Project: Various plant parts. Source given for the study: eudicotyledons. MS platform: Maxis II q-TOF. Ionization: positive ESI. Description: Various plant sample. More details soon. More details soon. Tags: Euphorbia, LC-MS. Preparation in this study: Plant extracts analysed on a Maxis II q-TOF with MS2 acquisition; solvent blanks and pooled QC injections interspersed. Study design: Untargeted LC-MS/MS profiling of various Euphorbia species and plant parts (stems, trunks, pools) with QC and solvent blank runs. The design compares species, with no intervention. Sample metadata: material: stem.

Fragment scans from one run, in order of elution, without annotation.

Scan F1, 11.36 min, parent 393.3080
83.087; 54 | 97.107; 30 | 121.056; 34 | 121.100; 42 | 123.115; 54 | 136.120; 35 | 137.131; 55 | 149.022; 394 | 149.058; 50 | 149.135; 52 | 163.148; 45 | 167.030; 131 | 167.066; 55 | 177.162; 50 | 189.163; 81 | 191.181; 117 | 192.180; 31 | 203.179; 95 | 217.192; 112 | 265.180; 135 | 273.257; 999 | 274.258; 317 | 333.273; 50 | 373.282; 41 | 377.345; 30 | 391.277; 221 | 391.321; 55

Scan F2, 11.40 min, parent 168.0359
82.025; 85 | 84.958; 30 | 85.973; 71 | 97.075; 42 | 108.998; 160 | 109.076; 66 | 122.059; 77 | 124.081; 140 | 125.085; 263 | 146.169; 54 | 150.064; 57 | 150.113; 67 | 150.130; 74 | 151.013; 999 | 151.049; 88 | 151.075; 151 | 151.083; 217 | 151.118; 35 | 152.013; 73 | 165.081; 62 | 168.037; 833

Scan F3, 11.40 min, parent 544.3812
156.064; 62 | 161.059; 80 | 167.068; 77 | 179.069; 63 | 183.065; 485 | 185.080; 738 | 207.063; 244 | 225.074; 921 | 226.077; 125 | 227.089; 121 | 243.084; 114 | 245.100; 204 | 263.127; 100 | 281.137; 999 | 282.141; 170 | 297.205; 65 | 299.149; 175 | 337.198; 65 | 355.210; 440 | 356.214; 88 | 357.224; 136 | 393.261; 70 | 411.273; 201 | 412.274; 61 | 467.335; 564 | 468.337; 163 | 482.384; 268 | 483.387; 130

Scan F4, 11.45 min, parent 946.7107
137.060; 34 | 259.204; 67 | 276.230; 94 | 277.214; 65 | 294.242; 65 | 437.398; 999 | 437.465; 39 | 438.401; 239 | 439.407; 37 | 454.427; 64 | 712.635; 48 | 713.619; 34 | 730.632; 274 | 731.636; 123 | 748.645; 696 | 749.652; 376 | 750.656; 58 | 766.657; 340 | 767.653; 170 | 892.686; 46 | 910.696; 594 | 911.703; 313 | 912.698; 49 | 928.708; 160 | 929.711; 111 | 930.706; 31

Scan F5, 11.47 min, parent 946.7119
123.119; 31 | 259.203; 100 | 276.229; 43 | 277.214; 66 | 294.240; 48 | 436.406; 45 | 437.399; 999 | 438.399; 282 | 439.401; 39 | 454.419; 54 | 712.616; 51 | 713.618; 44 | 730.635; 309 | 731.636; 119 | 748.643; 812 | 749.648; 304 | 750.653; 72 | 766.653; 410 | 767.660; 181 | 768.669; 58 | 784.673; 52 | 892.680; 63 | 910.698; 581 | 911.703; 353 | 912.701; 104 | 928.710; 193 | 929.707; 93

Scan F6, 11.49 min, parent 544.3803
139.075; 66 | 161.059; 50 | 167.070; 79 | 179.070; 79 | 185.080; 817 | 186.084; 44 | 207.063; 124 | 225.075; 999 | 226.077; 125 | 227.084; 56 | 245.101; 329 | 263.127; 103 | 281.137; 635 | 282.140; 86 | 299.146; 137 | 337.198; 43 | 355.211; 643 | 356.213; 145 | 357.224; 130 | 370.259; 32 | 393.262; 40 | 411.273; 146 | 412.271; 42 | 467.337; 319 | 468.340; 86 | 469.350; 64 | 482.386; 156 | 483.387; 63

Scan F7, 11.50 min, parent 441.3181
109.065; 85 | 123.117; 32 | 135.118; 41 | 137.058; 36 | 141.054; 56 | 149.133; 47 | 153.052; 47 | 157.049; 48 | 159.063; 34 | 163.147; 36 | 175.148; 33 | 177.163; 35 | 181.049; 999 | 182.052; 112 | 191.179; 54 | 193.158; 41 | 199.059; 242 | 217.193; 37 | 255.122; 483 | 256.126; 97 | 257.223; 36 | 271.188; 31 | 311.181; 215 | 312.189; 47 | 405.346; 31 | 423.360; 274 | 424.370; 113 | 425.375; 30

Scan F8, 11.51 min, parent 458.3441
109.065; 54 | 141.054; 170 | 153.054; 31 | 157.049; 160 | 159.064; 120 | 181.049; 723 | 182.052; 71 | 199.059; 261 | 255.122; 999 | 256.125; 155 | 269.174; 127 | 271.189; 195 | 311.184; 567 | 312.188; 106 | 367.246; 111 | 441.320; 121 | 442.323; 36 | 443.335; 41

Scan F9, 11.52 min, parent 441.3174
109.064; 90 | 141.055; 103 | 149.127; 42 | 153.050; 51 | 159.066; 40 | 181.048; 999 | 182.052; 118 | 191.177; 40 | 199.059; 305 | 255.121; 548 | 256.126; 51 | 271.190; 56 | 311.184; 130 | 312.192; 43 | 423.363; 100

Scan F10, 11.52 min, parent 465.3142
463.302; 999 | 465.317; 572

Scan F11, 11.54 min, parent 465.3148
463.302; 999 | 465.317; 744

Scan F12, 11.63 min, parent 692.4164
691.418; 999 | 692.420; 453 | 692.550; 7

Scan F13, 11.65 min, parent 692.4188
691.418; 999 | 692.421; 524 | 692.504; 20

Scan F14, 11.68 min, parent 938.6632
261.221; 34 | 740.595; 211 | 741.600; 67 | 742.596; 49 | 758.605; 999 | 759.609; 476 | 760.604; 313 | 761.606; 76 | 920.661; 116 | 921.653; 55 | 922.659; 38

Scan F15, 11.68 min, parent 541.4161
165.055; 88 | 183.063; 466 | 190.122; 34 | 192.136; 81 | 220.097; 33 | 225.076; 41 | 236.128; 31 | 243.085; 393 | 262.106; 167 | 263.106; 59 | 264.122; 999 | 265.123; 155 | 280.121; 50 | 281.137; 35 | 282.131; 320 | 318.166; 37 | 336.183; 135 | 337.186; 47 | 338.194; 869 | 338.241; 41 | 339.195; 138 | 355.207; 73 | 392.241; 52 | 394.257; 376 | 395.263; 98 | 450.328; 61 | 467.344; 56 | 524.391; 59

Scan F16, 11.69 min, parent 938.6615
740.596; 168 | 741.599; 92 | 742.593; 65 | 758.606; 999 | 759.609; 459 | 760.604; 328 | 761.609; 70 | 920.659; 117 | 921.669; 56 | 922.662; 35

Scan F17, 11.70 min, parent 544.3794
137.059; 47 | 165.053; 158 | 183.064; 999 | 184.068; 115 | 201.074; 66 | 225.074; 50 | 243.085; 722 | 244.087; 104 | 264.120; 111 | 265.125; 94 | 281.135; 73 | 282.135; 41 | 283.137; 37 | 311.144; 31 | 338.193; 40 | 339.200; 72 | 355.210; 159 | 411.271; 51 | 467.333; 87 | 468.344; 39

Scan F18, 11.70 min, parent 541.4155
137.058; 45 | 165.053; 81 | 183.065; 609 | 190.118; 36 | 192.138; 94 | 201.076; 37 | 236.125; 45 | 243.085; 468 | 262.107; 205 | 263.109; 40 | 264.121; 999 | 265.125; 154 | 280.115; 76 | 281.135; 73 | 282.130; 245 | 283.141; 48 | 295.190; 39 | 336.178; 160 | 337.185; 47 | 338.195; 873 | 339.198; 193 | 355.210; 120 | 392.242; 51 | 394.257; 345 | 395.261; 115 | 448.302; 47 | 450.319; 47 | 467.333; 38

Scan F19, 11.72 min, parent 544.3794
137.061; 41 | 165.055; 153 | 183.064; 999 | 184.067; 90 | 185.077; 38 | 201.074; 119 | 225.073; 113 | 243.084; 759 | 244.088; 102 | 245.098; 33 | 264.120; 83 | 265.125; 62 | 281.136; 82 | 282.135; 41 | 338.192; 63 | 339.197; 107 | 355.210; 184 | 356.220; 46 | 357.224; 37 | 395.263; 59 | 411.272; 60 | 467.333; 107 | 468.346; 40

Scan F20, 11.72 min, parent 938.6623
740.595; 173 | 741.592; 58 | 742.590; 56 | 758.606; 999 | 759.606; 503 | 759.700; 31 | 760.606; 332 | 761.596; 79 | 920.661; 134 | 921.648; 66 | 922.667; 37

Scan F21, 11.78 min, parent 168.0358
72.875; 85 | 78.958; 83 | 108.042; 94 | 109.003; 209 | 110.096; 157 | 112.077; 68 | 125.071; 98 | 125.093; 189 | 125.986; 54 | 126.083; 280 | 139.086; 125 | 140.105; 58 | 141.066; 101 | 149.094; 85 | 150.064; 163 | 151.011; 999 | 151.094; 417 | 153.118; 49 | 168.034; 542

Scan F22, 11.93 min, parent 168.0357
95.051; 54 | 105.070; 42 | 111.082; 84 | 115.878; 71 | 124.088; 79 | 124.108; 34 | 125.089; 238 | 126.060; 66 | 126.087; 45 | 150.065; 174 | 150.928; 38 | 151.014; 999 | 151.088; 84 | 151.107; 122 | 152.015; 114 | 152.100; 67 | 160.136; 90

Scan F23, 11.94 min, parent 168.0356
79.054; 61 | 82.024; 76 | 84.960; 51 | 89.059; 133 | 109.006; 75 | 109.078; 98 | 110.083; 47 | 111.047; 48 | 123.087; 41 | 124.075; 91 | 124.090; 87 | 125.085; 180 | 127.086; 55 | 141.062; 42 | 149.099; 38 | 150.065; 127 | 151.012; 999 | 151.069; 46 | 151.105; 142 | 152.024; 31 | 168.038; 531

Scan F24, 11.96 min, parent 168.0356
71.056; 44 | 81.047; 76 | 82.034; 83 | 108.059; 80 | 108.999; 177 | 109.043; 62 | 109.064; 49 | 123.089; 134 | 125.086; 56 | 126.076; 57 | 139.093; 60 | 143.067; 50 | 150.061; 111 | 151.010; 999 | 151.045; 65 | 151.092; 162 | 151.167; 44 | 152.011; 103 | 168.039; 666

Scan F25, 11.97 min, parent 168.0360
70.004; 65 | 82.004; 49 | 107.076; 87 | 109.003; 147 | 109.070; 50 | 110.060; 82 | 114.890; 49 | 117.131; 70 | 121.103; 76 | 124.088; 72 | 125.086; 266 | 126.073; 61 | 126.860; 39 | 139.126; 61 | 141.057; 93 | 150.091; 69 | 151.012; 999 | 151.110; 60 | 151.923; 75 | 168.036; 222

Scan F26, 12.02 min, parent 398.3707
97.102; 31 | 111.116; 32 | 303.304; 61 | 321.313; 175 | 322.315; 35 | 338.341; 999 | 339.342; 290 | 340.345; 32

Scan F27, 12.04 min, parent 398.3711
97.102; 31 | 303.303; 56 | 321.313; 168 | 322.317; 42 | 338.341; 999 | 339.343; 289 | 340.345; 37

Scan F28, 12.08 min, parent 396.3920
303.305; 55 | 321.315; 177 | 338.342; 999 | 339.344; 150

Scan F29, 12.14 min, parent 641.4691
234.147; 109 | 262.142; 108 | 280.154; 999 | 281.156; 165 | 283.116; 44 | 298.164; 64 | 320.147; 76 | 322.165; 36 | 340.176; 80 | 392.278; 58 | 452.300; 136 | 453.303; 42

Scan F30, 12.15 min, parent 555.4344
181.123; 69 | 204.138; 35 | 208.133; 42 | 234.111; 69 | 236.127; 999 | 237.131; 137 | 252.122; 144 | 253.127; 34 | 254.137; 496 | 255.140; 76 | 276.123; 64 | 350.200; 48 | 366.263; 374 | 367.264; 83
